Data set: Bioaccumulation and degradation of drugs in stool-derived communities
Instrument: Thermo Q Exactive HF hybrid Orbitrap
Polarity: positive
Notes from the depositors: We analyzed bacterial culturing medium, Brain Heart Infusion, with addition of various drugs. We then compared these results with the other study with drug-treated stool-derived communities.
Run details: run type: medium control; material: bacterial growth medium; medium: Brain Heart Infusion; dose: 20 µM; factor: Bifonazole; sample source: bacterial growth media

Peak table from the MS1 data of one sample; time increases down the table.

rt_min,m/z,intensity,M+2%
0.54,342.2390,1.3e6,-
0.54,312.0641,1.1e6,-
0.54,279.1703,8.9e5,-
0.54,343.2230,8.8e5,-
0.54,171.1129,8.7e5,-
0.54,212.1282,8.6e5,-
0.54,291.1705,8.2e5,-
0.54,300.1343,7.9e5,-
0.54,299.1601,7.8e5,-
0.54,273.1446,7.4e5,-
0.54,410.2286,7.1e5,-
0.54,229.1548,6.2e5,-
0.54,223.1078,6.0e5,-
0.54,237.1235,5.1e5,-
0.54,335.1967,5.0e5,-
0.54,203.0851,4.4e5,-
0.54,200.0918,4.4e5,-
0.54,354.2025,3.7e5,-
0.54,127.0503,3.5e5,-
0.54,232.1185,3.4e5,-
0.54,289.1577,3.3e5,-
0.54,338.2076,3.2e5,-
0.55,384.2130,4.1e6,-
0.55,152.0343,2.2e6,-
0.55,169.0608,1.8e6,-
0.55,230.1389,1.8e6,-
0.55,112.0759,1.6e6,-
0.55,227.0113,1.3e6,-
0.55,414.1027,1.2e6,-
0.55,116.0820,7.9e5,-
0.55,225.1235,7.0e5,-
0.55,136.0618,4.1e5,-
0.55,222.1125,4.0e5,-
0.55,321.1810,3.7e5,-
0.55,361.0482,3.8e6,-
0.55,217.9773,3.4e6,-
0.55,196.9567,3.1e6,-
0.55,155.0815,2.0e6,-
0.55,167.0816,2.0e6,-
0.55,301.2125,1.9e6,-
0.55,258.1455,1.0e6,-
0.55,398.2651,9.2e5,-
0.55,233.9883,9.1e5,-
0.55,218.9756,8.6e5,-
0.55,126.0915,7.7e5,-
0.55,402.0747,6.8e5,-
0.55,416.1009,6.1e5,-
0.55,300.2017,6.0e5,-
0.55,406.1952,5.0e5,-
0.55,239.1492,4.4e5,-
0.55,174.1125,4.3e5,-
0.55,194.0813,3.8e5,-
0.55,277.1549,3.5e5,-
0.55,256.1753,3.4e5,-
0.56,117.0059,3.9e6,-
0.56,175.9827,2.9e6,-
0.56,108.0007,1.2e6,-
0.56,194.1289,1.2e6,-
0.56,176.9507,1.2e6,-
0.56,199.1443,9.7e5,-
0.56,241.0270,9.5e5,-
0.56,180.9418,8.1e5,-
0.56,232.0639,6.6e5,-
0.56,150.0584,4.2e5,-
0.57,126.4942,4.6e6,-
0.57,135.4995,4.2e6,-
0.57,252.1231,3.9e6,-
0.57,147.0074,3.6e6,-
0.57,134.9564,1.9e6,-
0.57,212.0917,1.6e6,-
0.57,453.3075,1.5e6,-
0.57,172.0968,1.2e6,-
0.57,101.0793,4.7e6,-
0.57,365.9029,3.4e6,-
0.57,221.9731,3.1e6,-
0.57,97.0400,2.3e6,-
0.57,324.8762,2.1e6,-
0.57,223.9683,2.1e6,-
0.58,165.5012,4.2e6,-
0.58,143.9901,2.4e6,-
0.58,246.9311,2.2e6,-
0.59,319.1865,3.1e6,-
0.59,62.9905,3.1e6,-
0.59,145.4891,2.4e6,-
0.59,255.9631,2.3e6,-
0.59,260.9560,2.0e6,-
0.59,64.2402,1.1e6,-
0.60,62.0190,4.3e6,-
0.60,64.2394,1.1e6,-
0.60,402.8903,3.9e6,-
0.60,63.0070,3.0e6,-
0.61,65.9940,2.9e6,-
0.61,83.0166,2.5e6,-
0.62,81.0038,2.6e6,-
0.62,161.0268,2.2e6,-
0.62,194.1541,2.1e6,-
0.62,274.1837,1.5e6,-
0.63,115.0503,2.5e6,-
0.63,273.1809,2.0e6,-
0.63,158.0634,1.8e6,-
